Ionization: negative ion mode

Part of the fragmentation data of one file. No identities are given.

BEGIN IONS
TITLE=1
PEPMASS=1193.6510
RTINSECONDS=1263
179.057 13
221.067 12
783.488 12
927.532 6
945.538 20
1089.579 62
1090.587 20
1107.588 100
1108.592 35
1149.607 26
1150.606 10
END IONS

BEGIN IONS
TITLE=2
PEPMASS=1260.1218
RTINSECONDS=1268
179.056 16
221.066 15
945.537 24
1089.578 56
1090.586 33
1107.602 100
1108.606 52
1149.605 27
1150.605 17
1221.626 48
1222.635 28
1239.643 49
1240.640 27
END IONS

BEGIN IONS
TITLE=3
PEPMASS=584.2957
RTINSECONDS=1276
125.025 10
129.019 6
131.035 100
143.035 7
149.045 45
159.030 6
161.046 27
179.057 4
191.056 80
192.060 4
221.067 6
251.076 3
293.088 7
459.385 7
END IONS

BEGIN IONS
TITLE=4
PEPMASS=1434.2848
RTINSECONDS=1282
455.353 4
523.377 5
569.385 9
570.386 3
613.372 4
731.437 6
793.437 17
794.440 6
955.492 100
956.486 45
957.493 11
END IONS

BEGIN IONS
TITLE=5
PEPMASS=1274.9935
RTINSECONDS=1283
455.353 4
523.377 6
569.385 10
570.386 4
613.372 5
731.437 6
793.437 17
794.440 7
955.493 100
956.487 50
957.494 15
END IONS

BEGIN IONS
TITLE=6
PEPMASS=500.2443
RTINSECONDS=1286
112.017 12
113.024 100
115.004 10
119.035 50
157.014 43
161.046 17
275.186 11
396.216 35
437.343 11
453.338 35
455.354 86
456.358 24
487.988 10
497.365 51
END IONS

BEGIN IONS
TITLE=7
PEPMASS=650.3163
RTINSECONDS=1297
143.035 4
149.046 21
159.030 5
161.046 21
191.056 19
293.088 8
323.098 3
459.385 5
538.288 100
538.789 49
539.294 8
604.307 8
604.812 6
621.439 11
END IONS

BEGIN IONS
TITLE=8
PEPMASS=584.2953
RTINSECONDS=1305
125.024 16
129.020 10
131.035 98
132.039 5
143.035 6
149.045 57
159.030 10
161.046 39
173.045 7
179.056 6
191.056 100
221.067 10
293.088 7
459.385 12
END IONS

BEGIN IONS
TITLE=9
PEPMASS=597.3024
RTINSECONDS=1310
125.024 29
131.035 14
143.035 30
159.030 18
161.046 100
162.049 9
179.056 37
203.056 35
221.067 27
245.066 17
323.100 9
459.385 22
553.294 49
553.794 31
END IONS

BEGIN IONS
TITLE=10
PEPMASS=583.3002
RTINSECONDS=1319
125.025 18
129.019 3
131.035 100
132.039 7
143.035 9
149.045 34
159.030 5
161.046 25
173.045 8
191.056 66
192.060 7
233.067 6
293.088 5
459.385 8
END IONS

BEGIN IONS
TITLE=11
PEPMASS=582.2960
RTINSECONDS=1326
125.025 35
131.035 100
132.039 9
143.035 25
149.046 39
161.046 18
173.045 9
191.056 83
221.067 7
233.067 12
459.385 11
END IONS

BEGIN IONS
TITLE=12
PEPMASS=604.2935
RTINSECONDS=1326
129.019 6
131.035 100
143.036 20
149.045 38
159.030 7
161.046 32
173.045 19
191.056 97
192.060 5
221.067 4
233.067 16
293.088 6
459.385 10
460.388 4
END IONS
